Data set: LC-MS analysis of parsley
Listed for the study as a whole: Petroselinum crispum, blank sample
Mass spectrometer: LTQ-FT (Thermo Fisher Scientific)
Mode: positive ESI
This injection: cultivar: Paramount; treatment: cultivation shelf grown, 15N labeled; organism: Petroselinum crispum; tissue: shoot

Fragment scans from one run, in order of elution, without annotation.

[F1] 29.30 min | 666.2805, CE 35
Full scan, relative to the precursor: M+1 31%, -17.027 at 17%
strong (>30%): 371.201 557.571 587.804 616.931 617.642 643.474 656.553
medium (5-30%): 507.226 544.984 560.605 564.132 603.035 632.870 658.052

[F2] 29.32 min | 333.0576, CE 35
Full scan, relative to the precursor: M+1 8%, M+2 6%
strong (>30%): 170.892 289.043 315.086
medium (5-30%): 117.037 199.026 201.215 213.205 219.094 231.201 261.146 273.130 285.141 287.109 297.105

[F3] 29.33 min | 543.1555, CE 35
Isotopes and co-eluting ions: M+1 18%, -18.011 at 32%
strong (>30%): 381.278 409.082 525.394
medium (5-30%): 159.107 265.302 307.288 337.006 362.973 395.304 411.311 413.146 478.203 478.879 524.656

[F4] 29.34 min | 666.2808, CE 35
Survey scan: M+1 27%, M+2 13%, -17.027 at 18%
strong (>30%): 464.231 467.230 519.459 532.555 535.320 554.786 588.466 607.039 619.857 621.456 639.560 648.601 651.299 654.213

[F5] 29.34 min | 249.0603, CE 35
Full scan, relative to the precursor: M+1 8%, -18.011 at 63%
strong (>30%): 230.955
medium (5-30%): 116.954 127.022 173.104 193.098 203.084 212.960 221.043
weak (<5%): 101.031 108.949 114.969 175.099 205.213 234.095

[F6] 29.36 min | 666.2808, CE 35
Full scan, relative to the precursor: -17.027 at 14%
strong (>30%): 372.062 377.841 423.135 520.876 525.343 542.873 549.682 550.527 587.773 606.779 635.533 647.705 648.645 657.307

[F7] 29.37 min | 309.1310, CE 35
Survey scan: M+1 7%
strong (>30%): 146.962
medium (5-30%): 100.924 129.076 176.981 291.128
weak (<5%): 110.944 131.021 149.058 273.129 290.335

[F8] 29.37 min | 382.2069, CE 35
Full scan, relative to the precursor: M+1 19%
strong (>30%): 167.073 317.011 335.224 363.302 364.207
medium (5-30%): 299.290 300.194 311.032 318.219 327.387 336.333 345.210 346.365 372.885

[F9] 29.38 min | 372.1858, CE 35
strong (>30%): 294.974
medium (5-30%): 114.966 222.887 258.274 258.923 308.905 325.203 353.251 362.447
weak (<5%): 222.276 240.293 282.952 360.307 363.239

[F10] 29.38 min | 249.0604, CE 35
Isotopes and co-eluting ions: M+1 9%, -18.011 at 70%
strong (>30%): 231.009
medium (5-30%): 115.096 117.008 126.994 172.926 189.010 193.092 203.066 205.119 213.095 221.133
weak (<5%): 101.044 144.974 187.063

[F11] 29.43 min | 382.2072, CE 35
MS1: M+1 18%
strong (>30%): 167.056 310.955 335.374 336.242 346.344 363.260 364.204
medium (5-30%): 202.959 260.078 278.197 280.008 322.228 327.300 331.188

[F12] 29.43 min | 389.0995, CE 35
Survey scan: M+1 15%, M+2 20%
strong (>30%): 257.067
medium (5-30%): 256.163
weak (<5%): 245.033 246.145 342.909 347.844 371.146

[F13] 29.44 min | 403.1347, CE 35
strong (>30%): 340.405 359.128 385.048 394.083
medium (5-30%): 241.190 250.989 271.223 313.213 322.134 339.417 357.148 367.360 375.270 383.968

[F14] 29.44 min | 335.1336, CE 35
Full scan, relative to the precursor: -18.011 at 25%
strong (>30%): 172.945 317.045
medium (5-30%): 126.863 137.092 155.032 191.025 215.145 245.066 275.018 289.107 299.187
weak (<5%): 171.066 263.193 281.002

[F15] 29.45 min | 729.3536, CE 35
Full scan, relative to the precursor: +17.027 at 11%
strong (>30%): 567.226 697.077
medium (5-30%): 365.231 435.198 505.188 531.076 559.176 587.175 667.408 691.064 699.410 709.080 710.856 711.747

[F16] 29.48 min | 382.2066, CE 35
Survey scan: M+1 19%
strong (>30%): 167.069 311.139 328.339 363.143 364.239 372.770
medium (5-30%): 263.999 280.194 296.153 329.059 335.070 347.317 364.937 373.808

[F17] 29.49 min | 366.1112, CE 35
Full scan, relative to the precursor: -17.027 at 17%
strong (>30%): 349.024
weak (<5%): 160.076 203.111 208.106 347.228

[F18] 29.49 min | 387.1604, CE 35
strong (>30%): 257.049
medium (5-30%): 256.093
weak (<5%): 245.052 246.181 343.073 347.896 370.222 371.237

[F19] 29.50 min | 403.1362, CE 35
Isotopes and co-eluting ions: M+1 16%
strong (>30%): 241.261 299.006 367.179 384.679 385.327 394.092
medium (5-30%): 254.987 277.245 292.237 327.209 328.941 345.145 359.195 389.461

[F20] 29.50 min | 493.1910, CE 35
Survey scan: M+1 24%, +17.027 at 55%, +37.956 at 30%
strong (>30%): 331.152 475.165
medium (5-30%): 167.057 261.267 307.145 313.165 316.223 361.171 363.185 393.142 417.324 427.836 457.037 462.751

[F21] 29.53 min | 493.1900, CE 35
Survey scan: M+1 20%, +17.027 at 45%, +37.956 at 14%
strong (>30%): 307.201 331.237 344.996 351.294 363.106 457.171 475.209
medium (5-30%): 279.084 312.832 447.233 448.425 449.368 474.514 480.819

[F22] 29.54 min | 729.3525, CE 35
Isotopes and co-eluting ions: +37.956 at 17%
strong (>30%): 365.135 419.202 567.116 690.923 697.403 711.335 720.721
medium (5-30%): 531.289 565.386 591.377 609.273 656.278 664.709 666.937

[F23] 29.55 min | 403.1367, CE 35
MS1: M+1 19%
strong (>30%): 385.291
medium (5-30%): 223.065 241.192 271.118 290.997 349.268 357.221 359.367 361.279 364.838 384.273 393.408 394.190 396.785

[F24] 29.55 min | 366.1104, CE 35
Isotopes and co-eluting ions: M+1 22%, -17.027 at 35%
strong (>30%): 349.062
weak (<5%): 160.045 203.126 208.149 285.077 319.973 321.274 322.355 347.245 356.394

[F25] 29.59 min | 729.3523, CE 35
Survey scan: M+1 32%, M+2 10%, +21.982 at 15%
strong (>30%): 419.104 567.188 696.799
medium (5-30%): 321.048 359.164 365.251 382.982 401.170 424.969 563.602 676.802 688.680 698.045 711.509

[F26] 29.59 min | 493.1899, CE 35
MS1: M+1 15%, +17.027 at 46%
strong (>30%): 331.241 345.204 431.228 449.324 475.187
medium (5-30%): 279.240 311.135 351.211 360.983 377.135 392.772 426.397 448.329 480.486

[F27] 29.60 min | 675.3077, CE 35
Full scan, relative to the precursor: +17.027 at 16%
strong (>30%): 357.320 364.866 404.978 411.111 416.884 495.175 513.213 527.013 535.539 545.191 566.224 628.771 630.803 657.244

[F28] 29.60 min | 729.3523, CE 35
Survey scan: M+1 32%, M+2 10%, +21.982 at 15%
strong (>30%): 349.184 366.210 419.172 420.146 567.204 568.312 665.019 691.105 691.737 696.964
medium (5-30%): 496.532 688.667 697.605 698.209

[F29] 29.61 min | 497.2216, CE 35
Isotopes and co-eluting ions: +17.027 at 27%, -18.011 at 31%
strong (>30%): 335.123 479.086
medium (5-30%): 167.124 205.098 276.904 281.054 289.091 311.036 332.292 349.199 365.100 367.222 375.180 488.198

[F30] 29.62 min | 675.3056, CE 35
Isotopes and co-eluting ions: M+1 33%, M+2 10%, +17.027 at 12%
strong (>30%): 513.159 527.295 657.385
medium (5-30%): 391.135 452.678 461.371 493.027 495.178 521.565 545.134 608.434 630.993 639.217 661.704

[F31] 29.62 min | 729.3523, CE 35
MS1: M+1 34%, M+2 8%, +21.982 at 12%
strong (>30%): 366.130 420.204 567.393 568.255 697.598
medium (5-30%): 348.979 419.142 531.789 550.499 592.342 603.442 665.074 667.665 698.295

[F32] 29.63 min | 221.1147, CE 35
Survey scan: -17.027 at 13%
strong (>30%): 90.938 203.130
medium (5-30%): 175.046 185.115
weak (<5%): 72.961 116.950 157.059

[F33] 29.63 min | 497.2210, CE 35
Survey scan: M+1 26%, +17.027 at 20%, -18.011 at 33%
strong (>30%): 479.263
medium (5-30%): 167.071 290.923 310.967 335.085 349.017 365.218 367.099 435.024 460.973 475.258 485.226 488.175 488.971

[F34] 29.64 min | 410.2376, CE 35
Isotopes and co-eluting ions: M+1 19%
strong (>30%): 167.116 311.070
medium (5-30%): 120.986 139.073 149.055 173.033 190.931 293.168 306.175 328.997 391.284 392.229
weak (<5%): 126.958 328.175

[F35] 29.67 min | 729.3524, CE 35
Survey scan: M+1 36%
strong (>30%): 365.949 419.301 420.224 567.183 568.161 697.588 712.234
medium (5-30%): 321.003 349.170 358.913 592.230 650.657 664.658 694.053

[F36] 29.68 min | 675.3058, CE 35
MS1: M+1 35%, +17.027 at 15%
strong (>30%): 364.982 513.152
medium (5-30%): 287.236 395.255 488.667 499.464 527.172 543.322 590.828 645.625 651.219 656.295 657.303 657.946

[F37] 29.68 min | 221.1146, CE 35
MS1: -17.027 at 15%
strong (>30%): 91.044 203.071
medium (5-30%): 185.034
weak (<5%): 72.960 117.028 167.040 175.116

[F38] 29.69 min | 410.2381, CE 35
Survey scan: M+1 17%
strong (>30%): 167.064 311.047
medium (5-30%): 120.957 139.122 149.020 172.918 185.030 190.815 293.152 328.932
weak (<5%): 127.040 306.110 364.215 401.342

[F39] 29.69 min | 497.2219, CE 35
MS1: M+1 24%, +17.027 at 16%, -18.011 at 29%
strong (>30%): 167.022 311.195 313.200 335.131 349.072 367.259 479.217 488.187
medium (5-30%): 158.072 203.173 331.109 364.738 461.084 463.983

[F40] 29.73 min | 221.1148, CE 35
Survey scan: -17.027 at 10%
strong (>30%): 90.891 203.068
medium (5-30%): 185.039
weak (<5%): 72.940 116.995 175.060

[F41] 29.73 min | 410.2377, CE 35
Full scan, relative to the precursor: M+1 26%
strong (>30%): 167.029 311.127
medium (5-30%): 121.054 138.978 149.117 173.007 190.903 293.179 306.220 329.076 392.283
weak (<5%): 127.075 185.067 366.290

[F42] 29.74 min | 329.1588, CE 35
strong (>30%): 167.077 311.158
medium (5-30%): 127.054 148.809 172.999 190.907 213.156 215.256 250.911 252.954 283.115 293.198 311.825 319.907

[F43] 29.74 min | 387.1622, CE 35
strong (>30%): 245.069
medium (5-30%): 225.180 369.185
weak (<5%): 207.171 341.230

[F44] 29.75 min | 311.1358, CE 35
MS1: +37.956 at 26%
strong (>30%): 139.020 149.074 166.995 180.950 293.101
medium (5-30%): 121.106 125.153 163.067 172.994 234.999 245.138 265.097 275.129 283.054

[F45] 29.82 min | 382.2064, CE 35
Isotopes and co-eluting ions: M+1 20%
strong (>30%): 167.014 311.079 328.780 346.921 363.295
medium (5-30%): 121.156 148.943 184.968 327.718 335.202 336.261 346.131 364.251 372.825

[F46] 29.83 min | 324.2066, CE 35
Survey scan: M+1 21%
strong (>30%): 268.166
weak (<5%): 212.141

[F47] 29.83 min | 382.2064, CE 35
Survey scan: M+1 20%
strong (>30%): 167.021 168.002 347.110 365.172
medium (5-30%): 203.009 221.101 281.232 301.991 310.990 329.298 336.922 338.900 348.047 374.001

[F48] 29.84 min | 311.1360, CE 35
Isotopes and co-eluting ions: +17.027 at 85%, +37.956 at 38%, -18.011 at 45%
strong (>30%): 167.066 180.953 293.142
medium (5-30%): 120.995 139.111 149.095 162.948 173.021 191.030 235.083 265.085 275.090 283.150 301.940

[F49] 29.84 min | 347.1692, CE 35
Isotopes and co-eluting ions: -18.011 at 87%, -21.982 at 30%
strong (>30%): 117.062 139.102 167.126 185.073 329.130
medium (5-30%): 149.079 157.037 213.176 215.132 229.186 301.121 303.274 317.050 337.719

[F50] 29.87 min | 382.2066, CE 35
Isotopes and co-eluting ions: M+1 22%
strong (>30%): 167.096 329.011 363.312 364.240
medium (5-30%): 121.036 250.185 280.119 310.331 311.166 328.227 345.728 347.182 365.069
weak (<5%): 233.031

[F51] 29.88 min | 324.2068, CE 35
strong (>30%): 268.163
weak (<5%): 212.049

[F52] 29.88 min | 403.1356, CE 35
strong (>30%): 241.237 341.284 357.225 359.168 385.238 393.834
medium (5-30%): 223.160 261.093 270.826 299.364 304.845 349.063 391.748 394.816

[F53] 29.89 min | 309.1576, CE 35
strong (>30%): 166.969 181.001 283.168 293.078
medium (5-30%): 126.947 139.118 148.987 162.942 234.988 246.959 265.148 275.044 294.229 301.973

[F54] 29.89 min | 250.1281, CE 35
strong (>30%): 87.994
weak (<5%): 173.060 203.998 208.942 232.159

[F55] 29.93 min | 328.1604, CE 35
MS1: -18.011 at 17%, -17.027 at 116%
strong (>30%): 148.948 309.959 310.752
medium (5-30%): 103.039
weak (<5%): 161.053 224.189 234.131 252.253 270.262 283.215 287.113 307.018 313.157 319.223

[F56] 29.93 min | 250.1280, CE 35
strong (>30%): 87.976
weak (<5%): 136.077 144.974 204.070 208.920 232.128

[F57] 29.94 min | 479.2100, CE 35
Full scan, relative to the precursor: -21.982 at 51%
strong (>30%): 317.059 461.178
medium (5-30%): 281.219 298.998 303.202 330.943 334.939 347.135 349.208 355.304 403.348 435.223 443.238 470.314

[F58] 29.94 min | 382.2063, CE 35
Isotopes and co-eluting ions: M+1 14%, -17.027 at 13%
strong (>30%): 167.136 250.223 346.307 363.275 364.189 373.217
medium (5-30%): 219.107 220.118 277.316 293.198 328.822 335.996 344.968 347.203

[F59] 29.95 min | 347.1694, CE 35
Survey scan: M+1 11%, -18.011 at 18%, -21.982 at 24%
strong (>30%): 139.020 167.091 185.073 329.049
medium (5-30%): 117.079 121.076 148.935 157.075 213.122 229.087 231.101 301.057 317.109 337.900

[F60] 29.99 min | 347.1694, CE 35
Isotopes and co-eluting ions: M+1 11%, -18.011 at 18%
strong (>30%): 139.133 167.073 185.059 329.129
medium (5-30%): 117.016 125.037 157.024 233.030 287.170 301.188 311.164 337.988
weak (<5%): 120.985 213.130

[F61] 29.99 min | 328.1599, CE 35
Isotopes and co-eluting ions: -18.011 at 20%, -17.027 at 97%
strong (>30%): 148.901 310.691
medium (5-30%): 102.982 309.757
weak (<5%): 170.993 223.905 252.203 269.284 282.188 292.026 295.715 300.248 314.145 319.156

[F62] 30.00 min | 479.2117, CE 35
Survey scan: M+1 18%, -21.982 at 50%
strong (>30%): 281.146 298.940 317.087 443.193 460.768 461.375
medium (5-30%): 257.001 347.083 349.242 355.131 373.109 412.080 435.249 470.339

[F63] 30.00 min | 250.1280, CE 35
strong (>30%): 87.944
weak (<5%): 84.907 136.034 173.075 174.109 180.080 209.036 232.146

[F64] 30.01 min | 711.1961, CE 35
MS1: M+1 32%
strong (>30%): 447.409 494.869 495.508 538.918 594.532 595.497 604.993 661.117 690.269 692.126 693.276 698.851
medium (5-30%): 635.082 675.317

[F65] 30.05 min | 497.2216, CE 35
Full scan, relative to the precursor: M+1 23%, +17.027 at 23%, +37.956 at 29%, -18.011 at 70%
strong (>30%): 335.110 349.113 367.007 478.867 479.480 488.299
medium (5-30%): 275.205 308.890 372.220 376.137 407.394 452.716 461.111 468.837

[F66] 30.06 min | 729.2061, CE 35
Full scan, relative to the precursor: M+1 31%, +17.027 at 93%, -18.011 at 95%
strong (>30%): 330.336 364.909 419.337 465.133 509.315 511.553 512.435 553.384 567.200 609.291 611.320 621.332 667.379 711.301

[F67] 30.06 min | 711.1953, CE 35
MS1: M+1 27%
strong (>30%): 479.059 571.374 645.415 684.431 693.398 696.847
medium (5-30%): 353.049 367.098 548.181 563.425 594.660 649.423 664.793 667.402

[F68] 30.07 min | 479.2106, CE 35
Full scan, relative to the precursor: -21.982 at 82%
strong (>30%): 461.221
medium (5-30%): 281.323 299.146 317.182 329.081 331.140 335.205 347.157 348.321 349.135 389.216 435.364 443.279 460.144

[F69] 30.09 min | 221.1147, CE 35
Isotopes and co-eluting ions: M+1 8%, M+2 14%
strong (>30%): 90.948 203.065
medium (5-30%): 116.948 185.058
weak (<5%): 72.988 167.091 175.080

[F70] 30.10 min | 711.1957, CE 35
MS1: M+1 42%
strong (>30%): 491.361 495.279 525.296 527.216 535.430 545.048 579.473 595.347 613.492 666.631 684.746 688.091 693.461 695.911

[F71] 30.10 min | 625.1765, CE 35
strong (>30%): 301.216 463.153
medium (5-30%): 420.345
weak (<5%): 419.194 491.236 493.238 572.180 586.078 606.808

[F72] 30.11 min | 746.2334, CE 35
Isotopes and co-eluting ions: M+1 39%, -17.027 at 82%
strong (>30%): 260.965 677.455 710.876 728.269
medium (5-30%): 281.150 329.182 370.776 407.266 495.323 620.656 659.898 693.266 714.057 718.296

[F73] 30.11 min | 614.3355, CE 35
strong (>30%): 481.420 549.556 595.594 596.355 604.680
medium (5-30%): 322.139 349.267 411.501 451.932 466.445 545.472 548.290 555.930 593.330

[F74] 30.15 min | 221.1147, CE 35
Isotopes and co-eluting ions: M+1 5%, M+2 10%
strong (>30%): 91.033 203.009
medium (5-30%): 116.913 175.087 185.051
weak (<5%): 72.973

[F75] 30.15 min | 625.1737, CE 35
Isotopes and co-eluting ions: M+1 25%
strong (>30%): 301.130 463.155
medium (5-30%): 420.335
weak (<5%): 419.388 493.134 523.333 606.624 607.450

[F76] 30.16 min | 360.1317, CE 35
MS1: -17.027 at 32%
strong (>30%): 180.866 342.830
medium (5-30%): 134.943 162.988 341.406 342.120
weak (<5%): 117.043 198.209 304.301 313.166 314.048 315.012 340.782 351.252

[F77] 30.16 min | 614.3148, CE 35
strong (>30%): 481.271 482.311 596.294
medium (5-30%): 363.288 391.431 406.227 451.104 494.419 495.707 505.521 551.460 552.584 558.212 595.441

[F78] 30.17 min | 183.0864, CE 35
strong (>30%): 141.903 146.965 164.971
medium (5-30%): 128.982 137.087
weak (<5%): 69.010 99.026 105.008 111.012 123.085 139.061 141.019 155.033

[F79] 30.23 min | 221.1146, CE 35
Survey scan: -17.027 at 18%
strong (>30%): 90.927 203.103
medium (5-30%): 175.132 185.082
weak (<5%): 72.983 117.018 193.026

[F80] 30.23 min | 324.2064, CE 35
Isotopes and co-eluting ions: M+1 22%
strong (>30%): 268.160
weak (<5%): 212.127

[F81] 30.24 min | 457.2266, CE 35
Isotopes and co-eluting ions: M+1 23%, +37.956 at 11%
strong (>30%): 325.015 439.324
medium (5-30%): 146.982 163.086 289.097 293.195 295.111 323.080 390.715 403.099 411.096 413.203 427.363 445.331

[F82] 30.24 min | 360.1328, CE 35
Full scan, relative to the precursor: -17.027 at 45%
strong (>30%): 180.932
medium (5-30%): 134.977 163.051 341.378
weak (<5%): 117.042 198.003 260.180 297.785 312.881 314.305 315.264 323.106 325.007 351.825

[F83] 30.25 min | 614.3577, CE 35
strong (>30%): 406.196 438.314 481.354 482.357 548.903 583.433 586.213 592.079 596.303 603.496
medium (5-30%): 372.871 522.382 595.526 605.534

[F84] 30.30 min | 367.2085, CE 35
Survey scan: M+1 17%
strong (>30%): 205.056
medium (5-30%): 159.085
weak (<5%): 187.220 331.152 349.134

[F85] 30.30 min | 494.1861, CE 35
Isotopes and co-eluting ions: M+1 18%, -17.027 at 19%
strong (>30%): 300.940 321.018 338.924
medium (5-30%): 144.963 162.923 187.118 205.092 229.101 247.017 265.185 279.162 320.259 363.294 476.560

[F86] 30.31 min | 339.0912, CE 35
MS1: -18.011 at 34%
strong (>30%): 321.142
medium (5-30%): 158.983 162.888 218.958 279.049 291.245 293.047 303.122 311.154 320.394 330.005
weak (<5%): 176.887 307.152 316.244

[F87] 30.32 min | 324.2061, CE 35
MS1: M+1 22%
strong (>30%): 268.146
weak (<5%): 212.171

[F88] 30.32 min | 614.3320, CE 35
strong (>30%): 481.323 482.318 496.076 570.155 577.310 595.446 599.119
medium (5-30%): 373.220 406.107 438.030 452.008 507.072 553.313 605.580

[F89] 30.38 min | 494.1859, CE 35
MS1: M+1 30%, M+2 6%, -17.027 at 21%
strong (>30%): 320.813 339.004
medium (5-30%): 144.934 162.957 187.002 205.039 229.034 247.187 265.116 300.898 302.958 338.399 363.206 476.472

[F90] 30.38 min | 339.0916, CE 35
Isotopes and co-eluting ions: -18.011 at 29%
strong (>30%): 321.030
medium (5-30%): 162.886 235.173 251.173 279.212 293.216 297.087 303.143 311.120 320.243 330.096
weak (<5%): 165.072 177.053 205.026

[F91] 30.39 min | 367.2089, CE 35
strong (>30%): 205.092
medium (5-30%): 159.152
weak (<5%): 187.205 331.149 349.285
